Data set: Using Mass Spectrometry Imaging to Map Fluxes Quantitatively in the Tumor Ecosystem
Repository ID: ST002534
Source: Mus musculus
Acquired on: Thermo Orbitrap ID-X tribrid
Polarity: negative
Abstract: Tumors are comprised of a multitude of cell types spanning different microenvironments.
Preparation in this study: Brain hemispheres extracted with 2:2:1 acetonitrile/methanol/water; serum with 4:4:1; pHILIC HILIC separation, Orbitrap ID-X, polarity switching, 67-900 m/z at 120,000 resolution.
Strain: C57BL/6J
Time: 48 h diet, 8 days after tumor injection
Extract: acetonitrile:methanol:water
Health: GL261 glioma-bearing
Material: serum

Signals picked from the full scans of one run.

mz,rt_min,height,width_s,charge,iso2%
465.305,0.67,2.0e6,8,1,-
885.550,0.67,1.3e6,6,1,80
888.561,0.67,1.1e6,6,1,50
891.571,0.67,6.2e5,6,1,65
291.124,0.67,5.8e5,8,2,-
894.581,0.67,4.5e5,6,1,53
897.591,0.67,2.9e5,6,-,-
557.458,0.67,2.9e5,12,1,-
736.520,0.67,2.9e5,8,-,-
473.283,0.67,2.9e5,6,-,-
899.598,0.67,2.5e5,6,-,-
283.264,0.71,3.2e7,10,1,7
327.234,0.71,1.7e7,10,1,4
309.280,0.71,2.1e6,8,1,-
269.249,0.71,1.1e6,10,1,-
297.311,0.71,8.0e5,10,-,-
295.295,0.71,7.2e5,12,-,-
307.264,0.71,7.2e5,10,1,15
295.304,0.71,6.9e5,10,-,-
297.302,0.71,6.7e5,10,1,28
293.289,0.71,6.5e5,10,-,-
294.292,0.71,5.7e5,12,-,-
299.318,0.71,5.7e5,8,-,-
298.314,0.71,4.9e5,10,-,-
296.299,0.71,4.8e5,12,-,-
296.308,0.71,4.6e5,10,-,-
287.277,0.71,4.5e5,8,-,-
293.297,0.71,4.4e5,8,-,-
295.264,0.71,4.1e5,10,-,-
294.301,0.71,3.4e5,10,-,-
289.284,0.71,2.9e5,10,-,-
292.294,0.71,2.9e5,10,-,-
288.281,0.71,2.9e5,8,-,-
289.275,0.71,2.9e5,12,-,-
331.264,0.71,2.8e5,10,-,-
290.287,0.71,2.8e5,8,-,-
70.312,0.71,2.4e5,12,-,-
291.290,0.71,2.3e5,10,3,-
69.809,0.71,2.3e5,12,-,-
300.321,0.71,2.2e5,8,-,-
297.280,0.71,2.1e5,8,-,-
301.324,0.71,2.1e5,10,-,-
281.265,0.71,2.0e5,10,-,-
288.272,0.71,1.8e5,12,-,-
279.234,0.74,2.1e8,12,1,-
281.249,0.74,1.9e8,12,1,2
255.233,0.74,1.7e8,12,1,2
253.218,0.74,6.1e7,10,1,-
277.218,0.74,2.4e7,10,1,4
319.229,0.74,1.9e7,10,1,3
227.202,0.74,1.5e7,10,1,3
303.234,0.74,1.2e7,12,1,4
267.274,0.74,8.5e6,12,-,-
269.280,0.74,7.5e6,12,1,23
265.267,0.74,5.9e6,12,-,-
266.270,0.74,4.3e6,10,-,-
268.277,0.74,4.1e6,12,-,-
263.260,0.74,2.9e6,12,-,-
264.263,0.74,2.3e6,12,-,-
261.253,0.74,1.7e6,12,-,-
259.246,0.74,1.7e6,10,-,-
301.217,0.74,1.3e6,12,1,-
262.256,0.74,1.2e6,12,-,-
251.202,0.74,1.1e6,10,1,25
305.248,0.74,1.1e6,10,1,8
260.249,0.74,1.1e6,10,-,-
249.186,0.74,1.1e6,10,1,-
561.490,0.74,1.1e6,8,1,-
329.249,0.74,1.0e6,10,1,-
343.228,0.74,1.0e6,12,1,5
563.505,0.74,8.6e5,8,1,-
535.474,0.74,7.9e5,8,1,-
241.217,0.74,7.7e5,10,1,-
537.489,0.74,7.0e5,8,1,-
559.474,0.74,6.3e5,12,1,-
275.202,0.74,5.0e5,10,1,-
69.809,0.74,4.6e5,8,-,-
292.285,0.74,4.4e5,12,-,-
297.243,0.74,4.4e5,12,-,-
70.313,0.74,4.3e5,8,-,-
291.282,0.74,4.1e5,10,-,-
264.254,0.74,3.6e5,10,-,-
290.278,0.74,3.1e5,10,-,-
261.244,0.74,3.1e5,10,-,-
287.268,0.74,3.1e5,12,-,-
70.060,0.74,3.0e5,10,-,-
286.265,0.74,2.7e5,10,-,-
533.458,0.74,2.7e5,12,1,-
511.473,0.74,2.6e5,8,-,-
256.243,0.74,2.5e5,14,-,-
236.105,0.74,2.5e5,10,-,-
280.245,0.74,2.5e5,8,-,-
283.272,0.74,2.4e5,12,-,-
293.212,0.74,2.4e5,10,-,-
235.228,0.74,2.3e5,10,-,-
294.179,0.74,2.3e5,12,-,-
173.424,0.74,2.2e5,12,-,-
262.248,0.74,2.2e5,10,-,-
321.244,0.74,2.1e5,12,-,-
239.241,0.74,1.9e5,12,-,-
396.218,0.74,1.8e5,8,-,-
344.154,0.74,1.7e5,10,-,-
236.232,0.74,1.6e5,10,-,-
509.457,0.74,1.6e5,10,-,-
177.165,0.74,1.6e5,8,-,-
239.166,0.77,9.6e6,10,1,1
241.181,0.77,6.0e6,10,1,1
225.186,0.77,5.1e6,8,1,-
223.171,0.77,4.8e6,8,1,-
213.150,0.77,3.3e6,8,1,-
293.176,0.77,2.9e6,8,1,-
199.170,0.77,1.5e6,8,-,-
237.150,0.77,1.2e6,8,1,-
317.212,0.77,1.1e6,10,1,-
197.155,0.77,8.5e5,10,1,-
295.228,0.77,7.0e5,10,1,-
221.154,0.77,4.9e5,8,1,-
271.228,0.77,4.7e5,12,1,-
187.134,0.77,4.6e5,8,-,-
215.165,0.77,4.5e5,10,1,-
195.139,0.77,4.2e5,10,-,-
247.170,0.77,3.6e5,10,-,-
266.261,0.77,3.4e5,10,-,-
269.212,0.77,3.2e5,12,1,-
237.235,0.77,2.6e5,12,-,-
243.196,0.77,2.3e5,10,-,-
211.170,0.77,2.3e5,10,-,-
265.181,0.77,2.0e5,10,-,-
231.215,0.77,1.7e5,10,-,-
335.223,0.77,1.7e5,10,-,-
157.124,0.80,7.4e6,8,1,-
199.007,0.80,1.6e6,10,1,-
339.233,0.80,9.2e5,12,1,-
165.092,0.80,9.0e5,10,-,-
169.123,0.80,6.9e5,8,1,-
311.223,0.80,4.6e5,10,-,-
155.108,0.80,4.6e5,8,-,-
193.123,0.80,3.1e5,8,-,-
253.146,0.80,2.3e5,10,-,-
253.145,0.80,2.3e5,8,-,-
313.238,0.80,1.7e5,10,-,-
847.589,0.80,1.6e5,8,1,65
211.134,0.80,1.5e5,8,-,-
143.108,0.83,1.6e6,8,-,-
171.139,0.83,1.0e6,10,-,-
279.125,0.83,9.3e5,10,1,-
285.207,0.83,5.2e5,8,-,-
187.007,0.83,4.6e5,10,-,-
142.100,0.83,2.8e5,8,-,-
819.560,0.83,2.2e5,12,1,102
818.556,0.83,2.1e5,12,-,-
361.202,0.83,2.1e5,10,1,-
145.051,0.83,1.7e5,10,-,-
363.218,0.83,1.6e5,8,-,-
159.103,0.87,1.6e6,8,-,-
413.197,0.87,4.0e5,17,-,-
473.218,0.87,3.5e5,14,1,-
141.092,0.87,2.1e5,8,-,-
283.191,0.87,1.7e5,12,-,-
129.056,0.90,1.6e7,10,1,-
112.986,0.90,4.4e6,8,-,-
514.285,0.90,2.9e5,12,1,-
157.087,0.90,2.0e5,12,-,-
172.992,0.93,2.4e6,10,1,2
115.076,0.93,6.6e5,8,-,-
68.996,0.93,2.9e5,8,-,-
628.326,0.93,1.7e5,16,1,-
182.964,0.93,1.6e5,14,-,-
135.971,0.96,5.7e5,12,-,-
93.034,0.96,2.1e5,10,-,-
559.336,1.00,2.9e6,10,1,19
172.098,1.00,2.5e6,12,1,3
580.326,1.00,2.2e6,12,1,19
583.337,1.00,1.1e6,12,1,-
94.981,1.00,1.1e6,16,-,-
584.357,1.00,1.1e6,14,1,-
587.367,1.00,7.5e5,14,1,-
345.207,1.00,5.5e5,10,1,-
206.082,1.00,4.8e5,8,-,-
586.363,1.00,4.2e5,14,-,-
130.087,1.00,4.1e5,8,-,-
604.326,1.00,3.8e5,14,1,38
257.175,1.00,3.7e5,8,-,-
569.369,1.00,3.5e5,12,-,-
78.959,1.00,2.5e5,10,-,-
589.374,1.00,2.3e5,14,-,-
607.336,1.00,2.1e5,14,1,18
573.383,1.00,1.6e5,12,1,24
590.377,1.00,1.5e5,14,-,-
115.040,1.03,4.5e6,6,-,-
556.326,1.03,4.1e6,10,1,-
131.071,1.03,2.0e6,8,-,-
558.332,1.03,1.7e6,10,-,-
255.160,1.03,5.1e5,6,-,-
562.346,1.03,4.5e5,10,-,-
563.349,1.03,4.2e5,10,-,-
568.366,1.03,4.0e5,10,-,-
570.372,1.03,4.0e5,10,-,-
564.352,1.03,3.8e5,10,-,-
571.376,1.03,3.3e5,10,-,-
